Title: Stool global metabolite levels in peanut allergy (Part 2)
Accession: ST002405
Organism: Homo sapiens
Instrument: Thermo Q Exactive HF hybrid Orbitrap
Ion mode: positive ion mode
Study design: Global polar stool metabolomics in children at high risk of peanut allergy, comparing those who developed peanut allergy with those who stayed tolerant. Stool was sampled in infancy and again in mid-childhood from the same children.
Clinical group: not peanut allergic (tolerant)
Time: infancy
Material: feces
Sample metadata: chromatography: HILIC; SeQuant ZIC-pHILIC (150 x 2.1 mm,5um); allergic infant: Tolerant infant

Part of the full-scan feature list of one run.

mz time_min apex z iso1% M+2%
146.093 11.52 4.9e6 1 5 -
225.123 11.59 9.0e6 1 3 -
198.097 11.59 1.7e6 1 5 -
190.119 11.61 1.5e7 1 3 -
175.072 11.65 1.7e6 1 6 -
310.096 11.65 1.1e6 1 12 -
310.094 11.65 1.1e6 1 13 -
161.092 11.68 9.7e6 1 2 -
175.108 11.68 6.9e6 - - -
248.113 11.71 3.5e7 1 2 -
148.093 11.71 1.8e6 1 7 -
154.074 11.71 1.1e6 - - -
148.060 11.74 4.4e8 1 6 1
84.045 11.74 1.5e7 1 2 -
102.055 11.74 9.3e6 1 2 -
203.176 11.74 3.0e6 - - -
289.186 11.74 1.5e6 1 17 -
289.188 11.74 1.4e6 1 19 -
288.118 11.74 1.3e6 1 12 -
249.115 11.74 1.1e6 1 16 -
149.058 11.74 9.8e5 - - -
90.056 11.76 1.4e8 1 3 -
146.118 11.76 8.9e5 - - -
264.119 11.79 1.4e8 1 5 -
148.094 11.79 1.8e6 1 7 -
288.120 11.79 1.8e6 1 11 -
72.045 11.79 1.3e6 - - -
176.103 11.82 3.7e7 1 2 -
148.028 11.82 1.1e6 1 14 -
434.189 11.90 4.2e7 1 8 3
104.071 11.90 2.4e7 1 2 -
118.063 11.90 3.4e6 1 7 -
118.110 11.90 3.3e6 1 7 -
87.045 11.90 1.9e6 - - -
86.061 11.90 1.6e6 - - -
118.087 11.92 6.1e8 1 6 -
101.060 11.92 7.1e7 1 3 -
100.076 11.92 5.2e7 1 2 -
118.062 11.95 1.7e6 1 10 -
119.084 11.95 1.4e6 - - -
118.110 11.98 3.2e6 1 7 -
118.064 11.98 1.7e6 1 10 -
118.064 12.00 2.6e6 1 7 -
134.045 12.03 3.2e7 1 2 -
176.056 12.06 1.7e6 1 8 -
148.097 12.08 1.6e6 - - -
231.185 12.08 1.0e6 1 10 -
230.186 12.10 2.7e8 1 12 -
76.040 12.10 5.7e6 1 1 -
106.050 12.14 1.4e7 1 1 -
255.134 12.14 6.3e6 1 10 -
150.076 12.14 1.3e6 1 4 -
220.081 12.14 9.0e5 1 15 -
230.249 12.14 9.0e5 1 9 -
118.062 12.17 6.4e6 - - -
159.113 12.17 2.0e6 1 6 -
220.082 12.17 9.5e5 1 14 -
176.103 12.28 2.2e8 1 7 -
164.092 12.28 1.0e6 - - -
159.077 12.30 4.0e7 1 4 -
198.085 12.30 1.0e7 1 2 -
113.071 12.30 2.8e6 1 3 -
221.165 12.30 1.0e6 1 8 -
176.146 12.30 1.0e6 1 8 -
177.100 12.33 1.4e6 1 8 -
192.033 12.46 1.3e6 1 4 3
168.029 12.49 2.8e7 1 7 -
212.095 12.49 9.2e6 - - -
148.097 12.49 2.1e6 1 3 -
246.156 12.49 2.1e6 1 4 -
189.160 12.58 9.2e6 1 4 -
218.150 12.58 7.1e6 1 3 -
232.166 12.60 3.9e6 1 3 -
258.145 12.65 1.5e6 1 6 -
116.071 12.65 1.5e6 - - -
134.081 12.67 1.3e7 1 2 -
207.150 12.67 1.1e6 1 8 -
162.076 12.73 2.6e7 - - -
180.087 12.73 1.5e7 1 4 -
172.072 12.73 2.4e6 1 3 -
286.151 12.73 2.0e6 1 5 -
144.066 12.75 9.9e5 - - -
163.080 12.80 1.5e6 1 6 -
343.172 12.80 1.0e6 1 7 -
173.165 12.82 8.8e6 - - -
92.071 12.82 9.9e5 - - -
139.018 12.92 9.4e5 - - -
175.144 13.03 1.9e6 1 4 -
192.087 13.05 1.2e6 1 3 -
210.098 13.05 1.1e6 1 5 -
114.092 13.08 1.3e6 - - -
135.102 13.08 1.1e6 - - -
218.150 13.14 2.8e6 1 3 -
204.135 13.14 2.6e6 - - -
232.141 13.25 1.0e6 1 3 -
132.102 13.27 2.1e6 - - -
511.164 13.31 5.7e6 1 8 2
235.181 13.31 2.2e6 - - -
506.209 13.31 1.3e6 1 11 3
161.129 13.33 2.7e6 - - -
164.067 13.44 1.1e6 - - -
247.140 13.49 5.9e6 1 3 4
219.134 13.49 4.3e6 1 4 -
159.185 13.55 1.6e6 - - -
159.112 13.55 1.4e6 - - -
246.181 13.63 9.2e5 - - -
148.133 13.65 3.2e6 1 5 -
159.185 13.70 5.2e6 1 12 -
246.181 13.70 1.1e6 1 19 -
159.112 13.72 4.5e6 - - -
159.184 13.72 1.6e6 - - -
319.162 13.72 1.4e6 1 15 -
319.160 13.75 1.5e6 1 15 -
159.113 13.80 5.6e6 1 10 -
142.123 13.83 2.4e7 - - -
86.097 13.83 1.7e7 1 3 -
160.147 13.83 6.7e6 - - -
159.149 13.85 1.2e9 1 10 -
158.673 13.85 1.2e6 2 25 -
159.628 13.85 1.1e6 - - -
317.290 13.87 3.6e6 1 12 -
235.181 13.87 9.8e5 - - -
159.186 13.92 4.5e6 - - -
143.126 13.92 1.2e6 - - -
159.115 13.98 2.4e6 1 18 -
685.258 14.01 1.1e6 - - -
684.255 14.07 4.4e6 1 21 7
159.114 14.10 2.0e6 - - -
132.139 14.18 1.5e6 - - -
159.186 14.23 1.3e6 - - -
205.118 14.27 3.8e6 1 3 -
132.102 14.27 1.5e6 1 4 -
212.095 14.29 6.7e6 - - -
760.790 14.29 9.2e5 2 64 -
204.087 14.31 1.1e6 - - -
145.101 14.34 9.7e5 - - -
145.165 14.34 9.4e5 - - -
145.166 14.38 1.2e6 - - -
145.165 14.43 1.9e6 - - -
145.102 14.49 2.3e6 - - -
212.139 14.51 4.0e6 1 7 -
235.180 14.51 1.1e6 - - -
72.081 14.51 1.0e6 - - -
209.129 14.53 1.9e6 1 9 -
227.152 14.53 9.0e5 - - -
139.018 14.53 8.9e5 - - -
226.155 14.55 2.3e8 1 12 -
145.165 14.58 2.8e6 - - -
235.180 14.64 1.1e6 1 14 -
145.165 14.73 5.2e6 - - -
145.151 14.80 1.4e6 - - -
144.751 14.82 8.9e5 - - -
145.164 14.84 4.5e6 - - -
144.721 14.84 9.3e5 - - -
145.165 14.88 1.1e7 - - -
145.101 14.88 7.7e6 - - -
144.719 14.91 2.7e6 - - -
145.550 14.91 1.8e6 - - -
145.115 14.98 1.7e6 - - -
145.106 14.98 1.1e6 - - -
103.123 14.98 9.7e5 - - -
290.262 15.00 2.9e6 - - -
145.197 15.00 1.9e6 - - -
87.100 15.03 1.5e6 - - -
145.680 15.03 9.1e5 - - -
145.134 15.05 2.7e9 1 9 -
128.107 15.05 8.5e7 1 4 -
146.131 15.05 1.8e7 - - -
144.751 15.05 9.1e5 - - -
289.260 15.08 3.8e7 - - -
145.165 15.08 1.3e7 1 8 -
167.116 15.08 1.6e6 - - -
86.097 15.10 4.4e7 - - -
145.152 15.10 1.9e6 - - -
145.101 15.12 1.4e7 1 8 -
145.103 15.18 9.6e6 1 12 -
147.134 15.18 1.6e6 - - -
145.070 15.18 1.6e6 - - -
189.124 15.20 1.6e6 - - -
145.166 15.25 1.1e7 1 11 -
144.719 15.27 2.0e6 - - -
145.070 15.27 1.5e6 - - -
145.155 15.34 9.3e5 - - -
145.166 15.39 7.2e6 - - -
789.298 15.39 1.0e6 2 78 -
188.116 15.47 1.8e6 - - -
890.840 15.49 2.1e6 2 78 -
131.090 15.51 3.8e6 - - -
131.145 15.51 3.0e6 - - -
72.082 15.51 2.3e6 - - -
131.145 15.54 4.9e6 - - -
117.103 15.54 3.3e6 - - -
100.076 15.54 1.5e6 - - -
226.156 15.54 1.1e6 - - -
92.071 15.54 1.0e6 - - -
145.103 15.57 2.9e6 - - -
275.242 15.57 1.1e6 1 14 -
123.041 15.57 9.1e5 - - -
300.337 15.62 1.3e6 - - -
300.346 15.62 1.2e6 - - -
